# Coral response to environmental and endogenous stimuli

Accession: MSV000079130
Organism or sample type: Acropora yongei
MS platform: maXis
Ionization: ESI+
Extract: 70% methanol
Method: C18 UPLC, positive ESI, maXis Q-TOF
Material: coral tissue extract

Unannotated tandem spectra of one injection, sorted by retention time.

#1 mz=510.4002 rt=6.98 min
strong (>30%): 104.108 184.074
medium (5-30%): 104.976 125.001 167.981 185.074 422.824 449.240 508.334
weak (<5%): 105.113 210.964 287.150 292.690 370.880 392.820 398.273 419.956 433.328 451.194 458.848 486.884 492.381

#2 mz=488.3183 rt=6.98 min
strong (>30%): 176.995 445.271
medium (5-30%): 120.971 177.994 195.006 216.905 240.924 258.969 321.875 328.936 348.298 352.113 354.890 365.305 366.300 388.751 398.829 402.174 420.180 446.274 447.273 448.277

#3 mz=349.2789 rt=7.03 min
strong (>30%): 179.143
medium (5-30%): 109.070 121.100 122.067 123.082 135.082 163.141 180.144 181.994 192.949 194.129 194.168 198.899 203.135 263.879 265.164 275.200 289.197 297.905 303.874 313.207 349.275

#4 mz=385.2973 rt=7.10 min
strong (>30%): 385.292
medium (5-30%): 102.061 119.022 181.048 206.870 225.103 232.890 252.898 276.920 288.889 292.912 294.904 298.913 303.829 306.168 313.902 315.848 323.956 324.321 326.335 338.208 380.935

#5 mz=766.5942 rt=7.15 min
strong (>30%): 184.076
medium (5-30%): 185.078 239.121 292.217 346.975 426.178 450.856 452.857 484.779 495.804 545.840 561.363 561.768 584.777 607.797 618.743 626.813 643.707 658.765 665.766 692.716 766.588

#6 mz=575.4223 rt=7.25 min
strong (>30%): 105.068 111.118 123.043 208.951 269.159 280.915 294.101 301.281 312.922 322.128 338.900 353.178 371.156 382.887 392.854 393.363 412.792 433.278 446.791 452.797 460.828 462.859

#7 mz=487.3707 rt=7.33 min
strong (>30%): 284.851 365.157 367.192 369.211 378.132 403.165 403.292 434.849
medium (5-30%): 177.079 209.077 224.947 244.898 283.241 296.019 330.935 342.858 369.348 372.261 383.908 412.142 413.962 471.371

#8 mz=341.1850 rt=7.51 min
strong (>30%): 95.084 105.003 111.981 117.071 119.019 131.087 132.057 132.989 133.104 147.049 151.010 165.021 172.123 183.035 185.048 187.008 193.056 197.049 223.067 251.097 263.096 285.121

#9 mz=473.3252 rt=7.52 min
strong (>30%): 341.178 342.179
medium (5-30%): 93.089 95.089 107.083 123.116 145.105 175.159 197.127 207.071 218.193 221.158 223.064 225.079 287.126 326.177 343.178 347.181 428.202 431.862 442.159 471.283

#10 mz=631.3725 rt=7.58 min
strong (>30%): 119.083 158.961 159.122 163.107 171.116 211.152 213.084 215.107 226.169 237.164 246.138 319.204
medium (5-30%): 107.089 121.100 149.095 195.067 211.188 231.183 249.158 350.151 419.217 470.239

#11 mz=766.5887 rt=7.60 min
strong (>30%): 184.074
medium (5-30%): 98.984 125.005 135.046 158.966 185.078 189.071 213.160 226.957 258.162 288.925 492.117 499.224 575.304 590.758 653.332 654.357
weak (<5%): 150.024 332.162 600.925 606.750 609.385

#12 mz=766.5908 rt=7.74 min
strong (>30%): 184.074
medium (5-30%): 185.078 186.079 452.843
weak (<5%): 125.008 132.994 184.231 259.059 297.140 475.064 560.862 572.150 585.123 609.868 618.153 653.330 687.601 712.671 718.453 724.075 762.437 762.531

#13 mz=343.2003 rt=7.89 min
strong (>30%): 93.074 105.001 108.086 115.009 117.067 119.021 119.089 128.070 141.024 142.077 163.080 165.027 175.044 183.037 184.041 191.176 201.039 225.094 233.074 235.057 263.088 264.109

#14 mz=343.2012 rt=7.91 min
strong (>30%): 71.950 112.995 123.081 128.049 133.003 137.109 141.025 147.087 154.022 154.999 165.023 171.038 184.042 185.038 205.018 207.079 229.072 235.061 238.097 243.042 261.116 267.132

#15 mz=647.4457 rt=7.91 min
strong (>30%): 343.194 344.196
medium (5-30%): 131.085 261.132 321.182 345.212 361.209 362.206 389.147 467.848 647.436
weak (<5%): 188.910 228.101 230.180 251.128 269.146 293.259 305.893 319.199 329.236 339.223 343.326

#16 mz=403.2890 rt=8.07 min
strong (>30%): 341.176 363.291 385.271 386.273
medium (5-30%): 127.033 156.141 165.020 167.159 184.075 233.075 242.930 244.036 279.229 307.859 326.874 337.144 342.190 356.282 364.285 373.171 387.271 401.189

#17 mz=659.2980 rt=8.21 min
strong (>30%): 195.125 239.175 242.195 249.101 262.916 267.121 277.177 304.741 304.925 317.220 333.204 361.158 372.905 390.864 433.890 453.147 528.770 528.806 548.776 592.437 639.324 657.496

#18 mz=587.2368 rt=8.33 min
strong (>30%): 244.945 513.222 527.212 528.220 543.236 544.230 544.261
medium (5-30%): 302.218 310.154 455.220 463.930 482.161 483.235 488.118 496.185 511.210 529.201 537.179 545.314 556.182 559.235 560.231

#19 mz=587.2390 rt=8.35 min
strong (>30%): 198.910 244.978 366.104 382.957 402.753 456.335 459.380 468.174 483.220 484.237 499.217 501.264 511.201 527.197 528.216 529.210 538.794 543.234 545.269 559.249 584.319
medium (5-30%): 482.203

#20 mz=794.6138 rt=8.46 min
strong (>30%): 184.075
medium (5-30%): 171.114 185.079 213.166 215.150 225.164 226.955 237.167 243.175 270.967 307.202 309.225 329.177 337.227 359.257 361.268 363.241 409.027 601.833 605.285 648.525 717.480

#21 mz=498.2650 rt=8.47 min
strong (>30%): 158.965 219.053 226.950 229.201 313.148 314.147 341.177 347.140 359.184
medium (5-30%): 107.078 132.089 145.048 170.032 220.061 228.058 342.179 347.746 359.265 361.160 361.659 410.156 496.323

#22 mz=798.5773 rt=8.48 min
strong (>30%): 184.073
medium (5-30%): 133.103 135.086 152.153 183.115 189.159 199.138 201.162 211.148 215.187 238.128 243.179 267.203 286.230 301.205 331.223 332.224 359.255 377.892 439.322 551.756 633.441

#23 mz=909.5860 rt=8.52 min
strong (>30%): 226.954 242.921 250.152 275.898 362.934 381.301 400.831 423.340 431.863 474.263 501.247 502.888 566.902 570.847 583.503 634.866 711.908 730.781 754.721 782.244 788.781 801.723

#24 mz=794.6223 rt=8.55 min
strong (>30%): 184.074 185.083
medium (5-30%): 123.950 124.996 158.964 165.051 175.961 177.170 199.102 232.135 386.936 389.324 428.251 430.858 437.918 523.827 584.782 585.499 586.544 732.470 791.543 792.588

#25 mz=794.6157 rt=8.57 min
strong (>30%): 184.074 185.072
medium (5-30%): 183.177 186.085 186.174 270.977 284.942 360.872 390.849 428.321 500.828 562.811 609.500 618.767 680.710 728.689 791.581 791.634 792.559 792.573 792.593 794.615

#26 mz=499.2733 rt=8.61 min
strong (>30%): 226.949 315.162 341.175 342.182
medium (5-30%): 133.099 158.966 183.066 219.057 228.054 259.200 316.169 321.045 327.240 334.180 348.150 348.651 349.175 350.150 361.655 406.863 418.230 496.811

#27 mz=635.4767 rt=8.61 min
strong (>30%): 226.952 333.242 334.246 359.253
medium (5-30%): 109.104 121.103 163.110 165.136 183.122 201.168 203.176 213.150 234.175 239.171 259.214 267.208 283.198 285.221 286.222 361.255 459.361 522.777

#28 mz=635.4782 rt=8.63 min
strong (>30%): 163.110 175.146 226.951 333.240 334.244
medium (5-30%): 119.083 135.120 158.962 164.167 185.132 199.148 201.165 227.170 231.141 257.197 285.215 359.262 458.830 511.339 618.414 618.447 635.472

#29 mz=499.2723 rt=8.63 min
strong (>30%): 226.951 315.170 334.253 341.177 348.665 361.665
medium (5-30%): 141.070 185.129 186.141 211.056 219.061 228.056 333.161 340.859 342.179 345.208 348.148 361.161 362.163 367.216 417.760 453.237

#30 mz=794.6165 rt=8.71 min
strong (>30%): 184.073
medium (5-30%): 126.010 135.121 158.963 171.111 185.074 228.952 320.864 325.896 412.832 413.310 414.297 431.319 434.903 438.204 458.804 495.244 584.295 680.719 686.740 732.498 790.529
